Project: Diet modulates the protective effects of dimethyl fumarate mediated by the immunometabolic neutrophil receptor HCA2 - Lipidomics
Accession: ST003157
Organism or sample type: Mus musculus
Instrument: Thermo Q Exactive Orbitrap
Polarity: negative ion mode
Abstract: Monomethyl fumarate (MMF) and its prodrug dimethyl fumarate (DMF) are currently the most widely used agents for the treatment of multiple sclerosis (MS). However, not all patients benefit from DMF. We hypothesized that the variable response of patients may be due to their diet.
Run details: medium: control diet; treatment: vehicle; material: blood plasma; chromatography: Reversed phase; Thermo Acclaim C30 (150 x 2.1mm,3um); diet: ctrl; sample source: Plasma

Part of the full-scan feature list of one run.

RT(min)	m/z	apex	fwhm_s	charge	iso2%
12.93	405.1897	1.1e5	26	-	-
12.93	1647.2315	1.1e5	19	-	-
12.93	1705.1964	9.2e4	13	-	-
12.93	1568.1877	9.1e4	16	-	-
12.93	946.5813	7.9e4	39	-	-
12.93	1080.7844	5.7e4	16	-	-
12.97	971.6635	6.8e5	13	1	26
12.97	1824.1752	5.5e5	19	1	59
12.97	847.6257	4.8e5	19	-	-
12.97	822.5822	4.8e5	19	1	50
12.97	1666.3229	4.4e5	16	1	61
12.97	876.6349	4.0e5	19	1	24
12.97	2499.8548	3.9e5	13	1	40
12.97	2476.8010	3.3e5	16	1	-
12.97	2566.8422	2.8e5	13	1	100
12.97	849.5929	2.7e5	19	1	-
12.97	2635.8219	2.5e5	13	1	54
12.97	890.5685	2.3e5	28	1	53
12.97	1702.2284	2.1e5	16	-	-
12.97	2407.8143	2.0e5	13	1	-
12.97	2430.8595	2.0e5	13	1	-
12.97	2543.7844	2.0e5	13	1	-
12.97	1251.7922	1.9e5	13	-	-
12.97	899.6881	1.7e5	16	1	-
12.97	2702.8057	1.6e5	13	1	105
12.97	773.5351	1.6e5	13	-	-
12.97	1237.8159	1.6e5	13	-	-
12.97	2611.7700	1.5e5	13	1	-
12.97	1633.2266	1.3e5	20	-	-
12.97	1131.6039	1.3e5	16	1	-
12.97	1030.5568	1.3e5	22	-	-
12.97	1747.1638	1.1e5	19	1	-
12.97	1773.1800	1.0e5	26	-	-
12.97	2749.7403	1.0e5	13	-	-
12.97	1701.2152	9.7e4	20	-	-
12.97	1080.5985	8.6e4	28	-	-
12.97	1012.6105	7.8e4	27	1	-
12.97	1154.6561	7.6e4	13	-	-
12.97	1267.5778	6.1e4	22	-	-
13.03	836.5815	5.5e5	16	1	-
13.03	1847.2284	5.5e5	16	1	55
13.03	788.5620	4.2e5	13	1	-
13.03	1892.1606	3.6e5	19	1	54
13.03	1915.2153	3.2e5	19	1	66
13.03	869.6766	3.2e5	19	1	-
13.03	1734.3109	2.9e5	13	1	-
13.03	886.5991	2.8e5	19	1	-
13.03	937.6632	2.4e5	19	1	-
13.03	958.5571	2.2e5	22	1	41
13.03	1960.1481	2.0e5	22	1	71
13.03	982.6000	2.0e5	28	1	-
13.03	1802.3001	2.0e5	13	1	54
13.03	1983.2040	1.8e5	16	1	77
13.03	1770.2190	1.6e5	10	1	-
13.03	913.6218	1.6e5	16	-	-
13.03	2771.7924	1.5e5	13	-	-
13.03	1005.6530	1.4e5	16	1	-
13.03	2051.1888	1.4e5	13	1	-
13.03	2680.7475	1.2e5	16	-	-
13.03	846.5665	1.2e5	22	-	-
13.03	981.6055	1.2e5	21	-	-
13.03	2028.1334	1.1e5	26	1	-
13.03	985.5724	1.0e5	34	-	-
13.03	1907.1859	9.8e4	19	-	-
13.03	1098.5419	9.6e4	28	-	-
13.03	938.6154	9.0e4	19	-	-
13.03	1814.1445	8.9e4	19	1	-
13.03	840.5742	8.6e4	25	-	-
13.03	944.6205	8.5e4	25	-	-
13.03	1199.5912	7.7e4	16	1	-
13.03	1837.1852	7.1e4	32	1	-
13.03	1039.6507	6.9e4	28	-	-
13.03	2817.7392	6.8e4	19	-	-
13.03	2164.1068	6.6e4	19	-	-
13.10	1172.5457	5.6e5	34	1	16
13.10	1127.6102	5.5e5	24	1	20
13.10	1195.6001	3.1e5	21	1	24
13.10	786.6033	2.9e5	28	1	-
13.10	1050.5875	2.3e5	30	1	-
13.10	1118.5752	1.8e5	40	1	-
13.10	1026.5439	1.8e5	27	1	45
13.10	1263.5854	1.7e5	15	1	-
13.10	861.6725	1.6e5	13	-	-
13.10	1186.5643	1.5e5	42	1	-
13.10	1331.5731	1.1e5	24	-	-
13.10	1053.5591	1.1e5	40	-	-
13.10	1049.5928	9.1e4	16	-	-
13.10	1073.6374	8.8e4	19	1	-
13.10	1975.1700	8.8e4	18	-	-
13.10	2097.1183	8.8e4	25	-	-
13.10	1141.6279	7.9e4	22	-	-
13.10	1121.5461	7.8e4	39	-	-
13.10	1008.6243	7.7e4	27	-	-
13.10	1322.5402	6.1e4	30	-	-
13.15	1240.5321	3.4e5	25	1	-
13.15	1308.5204	1.9e5	33	1	-
13.15	1094.5274	1.3e5	34	1	-
13.15	1114.5143	1.2e5	25	1	-
13.15	1162.5161	8.1e4	37	-	-
13.15	1230.5037	5.5e4	23	-	-
13.15	1390.5290	5.2e4	28	-	-
13.20	826.6448	6.0e5	15	1	-
13.20	780.6382	3.8e5	15	1	-
13.20	1376.5079	1.2e5	36	1	-
13.20	1254.5533	8.2e4	30	-	-
13.20	1444.4973	8.2e4	17	1	-
13.20	1144.5960	5.5e4	23	-	-
13.20	1512.4849	5.1e4	25	1	-
13.20	1148.5855	4.9e4	17	-	-
13.20	1580.4719	3.5e4	27	-	-
13.24	928.5714	2.7e5	15	1	-
13.24	1211.8035	1.9e5	12	1	27
13.24	760.5664	1.6e5	11	1	-
13.24	718.5415	1.5e5	12	-	-
13.24	1165.7960	1.4e5	15	1	-
13.24	996.5588	1.3e5	15	1	-
13.24	1064.5457	1.0e5	15	1	-
13.24	1548.8788	9.9e4	15	1	102
13.24	1646.2325	8.5e4	11	-	-
13.24	1782.2041	7.6e4	11	1	-
13.24	1715.2231	6.3e4	11	-	-
13.24	786.5274	5.6e4	11	-	-
13.28	796.5506	7.0e5	14	1	12
13.28	798.6048	4.1e5	20	1	-
13.28	864.5373	3.4e5	14	1	-
13.28	932.5256	2.6e5	14	1	-
13.28	1000.5130	1.8e5	14	1	-
13.28	1068.5003	1.2e5	14	1	-
13.28	1821.2150	5.9e4	12	1	-
13.28	1753.2292	5.7e4	11	1	-
13.28	1686.2541	5.6e4	14	-	-
13.28	1189.5325	5.3e4	26	1	-
13.28	1122.5511	4.5e4	20	-	-
13.28	899.5870	4.0e4	40	-	-
13.28	902.6534	3.3e4	30	-	-
13.34	776.5631	6.3e5	14	1	-
13.34	994.6017	5.7e5	20	1	18
13.34	1033.6107	5.5e5	17	1	12
13.34	1101.5979	3.8e5	17	1	14
13.34	950.6143	3.1e5	20	1	22
13.34	790.6016	2.7e5	12	1	-
13.34	1169.5861	2.5e5	17	1	17
13.34	1018.6031	1.9e5	17	1	21
13.34	868.6129	1.8e5	12	1	-
13.34	1237.5722	1.8e5	17	1	-
13.34	1086.5904	1.4e5	17	1	-
13.34	1305.5607	1.2e5	17	1	-
13.34	844.6561	9.8e4	12	-	-
13.34	819.6205	8.9e4	17	-	-
13.34	1136.4856	8.8e4	12	-	-
13.34	771.5778	8.0e4	20	-	-
13.34	822.6110	7.5e4	14	-	-
13.34	955.5940	6.5e4	17	1	47
13.34	1052.5522	6.4e4	20	-	-
13.34	979.6413	6.3e4	12	-	-
13.34	980.5273	5.6e4	12	-	-
13.34	986.5768	5.4e4	30	-	-
13.34	911.6549	5.4e4	14	-	-
13.34	966.5720	5.2e4	69	-	-
13.34	1618.2628	4.8e4	12	-	-
13.34	1120.5443	4.7e4	45	-	-
13.34	1280.5705	4.6e4	20	-	-
13.34	793.6013	4.1e4	12	-	-
13.34	1159.5601	4.0e4	12	-	-
13.34	875.6177	3.1e4	22	-	-
13.39	880.5347	1.3e5	14	1	-
13.39	844.5514	1.1e5	17	-	-
13.39	1154.5790	8.0e4	15	-	-
13.39	1373.5487	7.3e4	20	-	-
13.39	843.6662	6.7e4	12	-	-
13.39	1023.5814	6.1e4	23	1	-
13.39	912.5391	5.9e4	12	-	-
13.39	1222.5643	5.7e4	17	-	-
13.39	1091.5682	5.5e4	15	-	-
13.39	1290.5518	4.5e4	15	-	-
13.39	649.5423	4.0e4	11	-	-
13.39	1319.5729	3.5e4	12	-	-
13.44	812.5466	2.6e5	15	1	-
13.44	948.5225	1.1e5	17	1	-
13.44	1016.5105	7.2e4	14	1	-
13.44	881.6821	5.4e4	14	-	-
13.44	827.5682	4.7e4	94	-	-
13.44	892.6089	3.9e4	11	-	-
13.44	1034.5591	3.8e4	40	-	-
13.44	956.5283	3.6e4	11	-	-
13.44	1509.5274	3.3e4	16	-	-
13.48	1536.8828	1.9e5	13	1	38
13.48	824.6219	1.3e5	23	1	-
13.48	906.5886	1.1e5	15	1	-
13.48	1604.8688	8.9e4	10	1	39
13.48	934.6616	7.1e4	15	1	-
13.48	974.5772	6.8e4	10	-	-
13.48	888.6129	6.6e4	27	-	-
13.48	850.5639	5.1e4	77	-	-
13.48	714.5489	4.1e4	13	-	-
13.48	547.9594	3.7e4	82	-	-
13.48	725.6131	3.7e4	22	-	-
13.48	1088.6075	3.4e4	18	-	-
13.48	1672.8576	3.2e4	10	-	-
13.53	838.6012	5.7e5	15	1	-
13.53	842.6331	5.7e5	16	1	17
13.53	790.5785	3.4e5	12	1	16
13.53	920.6497	3.3e5	14	1	17
13.53	1456.8951	3.2e5	15	1	42
13.53	869.6516	3.2e5	16	1	-
13.53	868.6483	2.2e5	21	-	-
13.53	896.6883	1.4e5	12	1	-
13.53	1381.8632	1.1e5	14	1	34
13.53	722.5172	1.0e5	12	1	-
13.53	988.6369	7.9e4	11	1	-
13.53	867.6342	7.5e4	35	-	-
13.53	1449.8511	6.4e4	14	1	-
13.53	1524.8828	5.8e4	12	1	-
13.53	940.6859	5.6e4	12	-	-
13.53	858.5633	5.3e4	14	-	-
13.53	1100.8409	4.5e4	11	1	-
13.53	1110.5517	4.1e4	10	1	-
13.53	910.6184	3.7e4	16	-	-
13.53	781.5977	3.6e4	21	-	-
13.57	1494.9111	4.2e5	16	1	38
13.57	1562.8960	5.9e4	14	1	-
13.60	786.5701	1.7e5	18	1	-
13.60	529.4653	1.3e5	11	1	-
13.60	612.5605	5.6e4	11	-	-
13.60	566.5543	4.3e4	8	-	-
13.60	525.4334	4.1e4	49	-	-
13.60	984.6362	3.2e4	15	1	-
13.63	916.6494	2.2e5	18	1	-
13.63	1606.4900	3.3e4	17	1	-
13.66	764.5638	2.8e5	14	1	17
13.66	1034.7404	8.6e4	12	1	-
13.66	894.6658	6.2e4	18	1	-
13.66	760.5672	5.5e4	12	-	-
13.66	832.5515	4.8e4	11	1	-
13.66	646.8600	4.6e4	22	-	-
13.66	738.8920	4.4e4	21	-	-
13.66	578.8719	4.3e4	25	-	-
13.66	812.6645	4.1e4	13	-	-
13.66	1324.5066	3.4e4	25	-	-
13.66	510.8836	3.4e4	22	-	-
13.66	1008.5561	3.2e4	9	-	-
13.66	988.7369	3.2e4	8	-	-
13.71	1062.5909	4.0e5	17	1	20
13.71	1130.5780	3.1e5	17	1	21
13.71	1198.5660	2.4e5	17	1	23
13.71	804.5940	1.7e5	9	-	-
13.71	1266.5515	1.7e5	17	1	28
13.71	1334.5390	1.3e5	17	1	23
13.71	928.6204	1.3e5	20	-	-
13.71	626.5508	1.2e5	13	1	-
13.71	599.5315	9.6e4	10	1	31
13.71	1402.5252	8.1e4	17	1	34
13.71	1470.5136	6.2e4	14	1	-
13.71	984.5726	5.4e4	14	-	-
13.71	1212.5828	5.4e4	17	-	-
13.71	1188.5316	5.4e4	34	-	-
13.71	1538.5012	4.8e4	11	1	-
13.71	916.5847	4.4e4	17	-	-
13.71	1079.5811	4.1e4	31	-	-
13.71	872.5834	4.0e4	10	1	-
13.71	1348.5589	3.6e4	17	-	-
13.71	1256.5193	3.5e4	25	-	-
13.71	873.6385	3.2e4	12	-	-
13.74	609.5602	4.0e5	13	1	-
13.74	930.5888	2.5e5	15	1	18
13.74	563.5543	1.9e5	13	1	-
13.74	998.5772	1.3e5	15	1	-
13.74	1066.5640	1.1e5	13	1	22
13.74	805.6482	9.2e4	15	-	-
13.74	794.5745	8.4e4	13	1	28
13.74	1134.5515	7.0e4	15	1	-
13.74	1202.5398	5.4e4	15	1	-
13.74	848.5955	4.0e4	12	-	-
13.74	1270.5295	3.9e4	12	1	-
13.74	1147.5684	3.7e4	25	1	-
13.78	943.6766	1.4e5	15	1	-
13.78	1162.5825	6.8e4	19	-	-
13.78	1011.6653	6.4e4	17	1	-
13.78	800.6189	5.7e4	59	-	-
13.78	896.6417	5.1e4	26	-	-
13.78	1079.6485	5.0e4	9	-	-
13.78	1298.5614	4.9e4	9	-	-
13.78	1147.6366	3.8e4	9	-	-
13.78	880.6072	3.7e4	28	-	-
13.78	1215.5560	3.3e4	28	-	-
13.81	875.6896	5.7e5	15	1	16
13.81	904.5723	2.6e5	15	1	-
13.81	958.6195	2.1e5	17	1	-
13.81	972.5601	1.3e5	15	1	-
13.81	1026.6066	1.2e5	17	1	-
13.81	1319.5771	1.0e5	22	1	-
13.81	1040.5479	1.0e5	15	1	-
13.81	1094.5948	8.2e4	19	1	-
13.81	1108.5348	7.4e4	12	-	-
13.81	1387.5666	6.9e4	22	1	-
13.81	815.6675	6.0e4	15	-	-
13.81	1355.8440	5.5e4	15	1	-
13.81	1230.5700	5.0e4	17	-	-
13.81	1455.5556	4.8e4	20	1	-
13.81	1176.5219	4.3e4	9	-	-
13.81	1523.5420	3.9e4	20	-	-
13.81	1309.5447	3.8e4	18	-	-
13.81	1333.5925	3.4e4	26	-	-
13.81	498.7859	3.3e4	21	-	-
13.85	1047.6267	4.6e5	17	1	20
13.85	780.6387	4.2e5	12	1	16
13.85	1115.6139	3.8e5	17	1	15
13.85	1183.6016	2.3e5	20	1	21
13.85	1251.5885	1.6e5	22	1	-
13.85	636.5959	1.0e5	12	1	-
13.85	822.5670	9.7e4	12	1	-
13.85	894.6286	7.3e4	10	-	-
13.85	682.6013	6.2e4	10	-	-
13.85	1510.9017	5.5e4	12	1	-
13.85	1105.5793	5.0e4	18	1	-
13.85	1646.9782	4.5e4	10	-	-
13.85	1686.8764	4.4e4	16	1	-
13.85	1662.8272	4.0e4	13	1	-
13.85	887.6910	3.3e4	18	-	-
13.90	754.5785	4.6e5	15	1	18
13.90	1672.8568	4.0e5	13	1	49
13.90	1469.3951	2.7e5	11	1	-
13.90	1537.3817	2.5e5	8	1	-
13.90	1503.3878	2.4e5	8	-	-
13.90	1571.3751	1.8e5	11	1	-
13.90	1503.8907	1.7e5	11	-	-
13.90	1571.8784	1.6e5	11	-	-
13.90	1740.8433	1.3e5	16	1	48
13.90	1605.3696	1.3e5	11	-	-
13.90	734.5004	1.2e5	91	-	-
13.90	892.9237	1.1e5	13	2	-
13.90	993.6546	9.2e4	20	1	-
13.90	1550.8943	9.0e4	13	1	-
13.90	762.5675	8.4e4	15	1	-
13.90	970.6187	8.3e4	11	1	-
13.90	926.9177	8.0e4	15	2	-
13.90	1129.6290	7.5e4	20	1	-
13.90	962.7182	7.3e4	11	1	-
13.90	1061.6405	7.0e4	22	1	-
13.90	1387.8714	6.3e4	15	1	-
13.90	1156.7828	6.3e4	11	-	-
13.90	723.5965	6.2e4	11	-	-
13.90	1640.3681	5.9e4	11	-	-
13.90	1618.8882	5.9e4	16	1	-
13.90	1224.7675	5.8e4	11	-	-
13.90	994.9056	5.7e4	16	2	-
13.90	2268.5423	5.5e4	11	1	-
13.90	1673.3620	5.4e4	11	-	-
13.90	1526.8511	5.3e4	11	-	-
13.90	890.5568	4.6e4	12	-	-
13.90	973.6199	4.4e4	12	-	-
13.90	1594.8374	4.4e4	13	-	-
13.90	367.2251	4.3e4	11	-	-
13.90	858.9296	3.2e4	11	-	-
13.95	666.5121	5.8e5	166	-	-
13.95	857.6788	4.7e5	27	1	-
13.95	956.6696	4.4e5	13	1	14
13.95	878.6529	4.3e5	11	1	47
13.95	610.5805	3.1e5	11	1	-
13.95	905.6721	2.5e5	11	1	-
13.95	932.7083	2.1e5	11	1	-
13.95	656.5864	2.0e5	13	1	-
13.95	1008.7202	1.5e5	16	1	-
13.95	925.6669	1.3e5	29	1	-
13.95	1136.8600	1.2e5	11	-	-
13.95	1024.6587	1.2e5	13	1	-
13.95	960.9113	6.8e4	16	2	-
13.95	1808.8322	6.4e4	16	1	61
13.95	736.5677	5.4e4	11	-	-
13.95	1197.6182	5.3e4	26	1	-
13.95	1092.6457	5.1e4	13	-	-
13.95	1076.7072	4.5e4	16	-	-
13.95	1028.9008	4.0e4	11	2	-
13.95	1876.8161	3.4e4	13	-	-
13.95	1401.5767	3.3e4	15	-	-
13.99	1452.8993	1.2e5	13	1	40
13.99	624.5601	5.7e4	10	-	-
13.99	578.5541	4.4e4	10	-	-
14.03	788.5848	3.6e5	16	1	17
14.03	820.6117	2.9e5	22	1	17
14.03	862.6379	1.0e5	11	-	-
14.03	790.5448	7.3e4	12	-	-
14.03	856.5720	5.7e4	11	1	-
14.03	1168.5346	3.9e4	11	-	-
14.03	760.5902	3.2e4	16	-	-
14.07	846.5675	3.3e5	13	1	15
14.07	1500.9206	2.4e5	14	1	-
14.07	849.6745	2.4e5	16	1	16
14.07	896.5839	2.1e5	13	1	-
14.07	914.5554	2.0e5	13	1	-
14.07	918.6637	1.8e5	21	1	-
14.07	982.5433	1.4e5	16	1	-
14.07	873.6770	1.2e5	19	1	-
14.07	1050.5308	1.1e5	13	1	-
14.07	964.5721	1.0e5	11	1	-
14.07	740.5639	9.8e4	14	1	-
14.07	1118.5185	7.6e4	11	1	-
14.07	1032.5592	7.6e4	11	1	54
14.07	1100.5473	5.3e4	11	1	-
14.07	1186.5055	5.1e4	11	1	-
